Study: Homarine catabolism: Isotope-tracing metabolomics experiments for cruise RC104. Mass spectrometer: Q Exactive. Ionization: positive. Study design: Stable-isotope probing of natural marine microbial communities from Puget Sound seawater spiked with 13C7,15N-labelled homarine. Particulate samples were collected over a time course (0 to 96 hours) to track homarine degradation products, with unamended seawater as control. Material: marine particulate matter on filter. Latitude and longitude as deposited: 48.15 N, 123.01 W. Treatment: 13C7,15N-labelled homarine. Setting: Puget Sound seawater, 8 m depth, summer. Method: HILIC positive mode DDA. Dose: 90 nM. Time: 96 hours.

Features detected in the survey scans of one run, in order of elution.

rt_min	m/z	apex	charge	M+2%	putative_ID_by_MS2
3.81	252.109	9.5e5	1	1	Deoxyadenosine, C10H13N5O3 [M+H]+
3.81	189.123	2.1e5	-	-	C8H17N2O3+
3.86	116.071	1.2e5	1	-
3.91	150.112	1.3e6	1	-
3.93	124.039	4.9e6	1	-
4.08	219.134	1.4e5	1	-	C9H19N2O4+
4.22	163.133	1.1e5	-	-
4.42	154.053	1.5e5	1	5
4.49	88.076	3.2e5	1	-
4.64	209.103	1.2e6	1	1	C9H13N4O2+
4.64	115.087	1.4e5	1	-	C5H11N2O+
4.64	163.133	1.2e5	-	-
4.64	128.953	1.0e5	-	-
4.66	254.161	6.3e5	1	-
4.66	192.077	3.5e5	1	-
4.66	226.130	1.9e5	1	-
4.73	163.133	1.3e5	-	-
4.85	132.102	9.5e4	1	-	C6H14NO2+
4.90	269.101	1.0e5	1	-
4.95	268.104	2.0e6	1	1
4.95	194.084	9.6e4	-	-
4.97	141.113	8.2e4	1	-
5.09	137.059	2.4e6	1	-
5.14	349.143	1.1e5	1	-
5.16	137.059	2.7e6	1	3
5.18	136.062	4.6e7	1	1	C5H6N5+
5.20	119.035	2.1e5	-	-
5.20	107.967	1.1e5	-	-
5.23	160.062	9.4e4	-	-
5.25	163.133	1.3e5	-	-
5.27	182.081	2.0e5	1	-	C9H12NO3+
5.54	114.066	5.1e5	1	-
5.61	139.052	1.6e5	-	-
5.68	213.098	8.7e4	-	-
5.75	92.037	5.3e5	-	-
5.85	137.636	1.1e5	-	-
5.89	154.053	1.4e5	-	-
5.89	339.264	1.2e5	-	-
5.95	152.047	1.9e5	-	-
5.97	163.133	1.5e5	-	-
5.99	100.076	1.1e5	-	-
6.03	138.084	1.7e5	-	-
6.03	137.970	1.1e5	-	-
6.05	138.140	1.6e5	-	-
6.11	174.022	5.2e5	1	6
6.11	275.102	2.7e5	1	-	C14H15N2O4+
6.11	95.069	1.3e5	-	-
6.11	146.064	1.2e5	-	-
6.13	83.061	6.9e6	-	-
6.13	160.037	2.4e5	-	-
6.13	283.123	1.4e5	-	-
6.13	142.068	8.3e4	-	-
6.15	138.055	1.9e8	1	-
6.15	146.075	4.0e7	1	-
6.15	145.072	1.1e7	-	-
6.15	145.078	6.0e6	-	-
6.15	144.069	2.5e6	-	-
6.15	196.108	2.0e6	1	-
6.15	139.052	1.9e6	1	-
6.15	144.075	1.7e6	-	-
6.15	143.065	8.0e5	-	-
6.15	204.128	3.7e5	-	-
6.15	142.062	3.0e5	-	-
6.15	143.072	2.6e5	-	-
6.15	64.016	1.7e5	-	-
6.15	273.109	1.1e5	-	-
6.15	137.065	1.0e5	-	-
6.15	125.074	9.0e4	-	-
6.15	141.062	8.9e4	-	-
6.15	203.125	8.8e4	-	-
6.16	94.066	1.6e6	-	-
6.16	138.475	2.9e5	-	-
6.19	103.054	9.1e4	-	-
6.20	137.636	3.0e5	-	-
6.20	96.045	2.6e5	-	-
6.20	167.089	1.7e5	-	-
6.20	138.025	1.7e5	-	-
6.20	93.058	1.5e5	-	-
6.22	138.044	5.8e5	-	-
6.22	140.061	5.6e5	1	-
6.22	119.060	4.1e5	1	-
6.22	101.083	3.5e5	-	-
6.22	330.059	1.1e5	-	-
6.22	137.903	9.6e4	-	-
6.26	120.081	8.2e5	1	-	C8H10N+
6.28	61.040	2.3e6	-	-
6.30	166.086	1.5e6	-	-	C9H12NO2+
6.30	240.145	8.4e4	-	-
6.34	90.092	8.0e5	1	-
6.36	61.040	4.3e6	1	1
6.36	121.072	8.8e5	1	-
6.38	102.066	2.5e5	-	-
6.59	136.062	3.9e5	-	-
6.83	118.123	5.1e5	1	-
6.85	188.092	1.1e5	1	-
6.90	155.081	1.8e5	1	-	C7H11N2O2+
7.02	137.046	9.9e6	1	1
7.02	138.043	4.1e5	1	2
7.04	182.103	1.0e6	1	-
7.04	159.028	5.9e5	1	-
7.06	175.002	1.1e5	-	-
7.06	150.077	8.5e4	1	-
7.09	99.056	9.2e5	1	1
7.09	163.133	1.1e5	-	-
7.11	139.072	1.2e5	-	-
7.11	157.083	8.8e4	-	-
7.16	112.051	1.2e6	1	-	C4H6N3O+
7.16	228.098	2.0e5	1	-
7.16	163.133	9.5e4	-	-
7.16	120.102	8.8e4	1	-
7.21	113.107	2.3e5	1	-
7.23	144.102	2.7e6	1	-
7.25	212.139	4.1e5	1	-
7.25	130.159	3.3e5	-	-
7.25	168.149	1.0e5	1	-
7.35	127.073	4.0e6	1	-
7.35	184.064	1.1e5	1	-
7.37	76.076	1.6e6	1	-
7.39	285.144	5.3e6	1	1	C13H21N2O5+
7.39	132.102	2.4e6	1	-	C6H14NO2+
7.39	234.077	1.6e5	-	-
7.39	194.084	1.5e5	-	-
7.41	86.097	3.1e5	1	-
7.41	128.953	9.8e4	-	-
7.48	157.097	7.3e5	1	-
7.50	119.083	1.2e5	-	-
7.55	160.097	1.0e5	-	-
7.57	162.076	9.6e4	-	-
7.59	152.070	3.7e5	1	-
7.59	118.065	2.8e5	-	-
7.65	106.087	1.5e5	-	-
7.65	130.086	1.0e5	-	-
7.67	118.109	1.2e5	-	-
7.69	118.061	1.2e5	-	-
7.71	119.083	1.4e6	-	-
7.75	118.418	2.0e5	-	-
7.77	118.062	2.4e5	-	-
7.77	174.112	9.1e4	-	-
7.79	161.092	9.0e4	-	-
7.81	118.066	2.9e5	-	-
7.83	118.154	4.8e5	-	-
7.83	118.018	2.9e5	-	-
7.83	118.028	1.1e5	-	-
7.85	119.083	3.7e6	-	-
7.85	117.755	7.5e5	-	-
7.85	118.419	7.3e5	-	-
7.85	117.966	2.1e5	-	-
7.85	170.970	1.5e5	-	-
7.85	118.120	8.4e4	-	-
7.87	152.056	1.6e5	-	-
7.87	121.090	1.2e5	-	-
7.87	60.064	9.1e4	-	-
7.89	118.086	4.0e8	1	-
7.89	136.112	3.4e5	-	-	C9H14N+
7.89	140.068	2.6e5	-	-
7.89	215.093	1.8e5	-	-
7.90	176.139	2.0e6	1	-
7.90	204.123	1.3e6	1	-	C9H18NO4+
7.90	235.165	1.3e6	1	-
7.90	141.066	4.7e5	-	-
7.90	124.041	1.0e5	-	-
7.92	118.064	3.8e5	-	-
7.92	118.072	2.6e5	-	-
7.92	133.032	1.7e5	-	-
7.94	150.058	6.0e5	-	-	Methionine, C5H11NO2S [M+H]+
7.94	118.154	3.8e5	-	-
7.94	118.019	3.5e5	-	-
7.94	152.056	2.6e5	-	-
7.94	64.016	1.8e5	-	-
7.96	118.110	4.9e5	-	-
7.96	117.967	1.9e5	-	-
7.96	213.098	1.5e5	-	-
7.96	87.092	1.3e5	-	-
7.96	118.056	1.1e5	-	-
7.96	118.118	9.6e4	-	-
7.98	118.067	1.8e5	-	-
7.98	118.205	1.7e5	-	-
7.98	118.107	1.0e5	-	-
8.00	133.072	1.3e6	-	-
8.00	61.040	3.1e5	-	-
8.00	178.130	2.6e5	-	-
8.00	118.177	1.0e5	-	-
8.02	152.056	4.6e5	1	-
8.02	118.068	1.1e5	-	-
8.02	242.149	1.0e5	-	-
8.02	231.028	8.3e4	-	-
8.04	141.031	2.5e5	-	-
8.04	203.139	9.1e4	-	-
8.04	164.056	9.0e4	-	-
8.06	268.104	2.6e5	1	-	C10H14N5O4+
8.07	155.054	6.8e5	1	-
8.07	61.040	2.7e5	-	-
8.09	62.061	2.9e5	-	-
8.11	198.076	8.5e5	1	-	C9H12NO4+
8.11	118.065	2.8e5	-	-
8.15	117.755	1.6e5	-	-
8.15	118.419	1.4e5	-	-
8.15	269.088	1.1e5	-	-
8.15	259.147	1.0e5	-	-
8.20	137.046	4.4e5	-	-
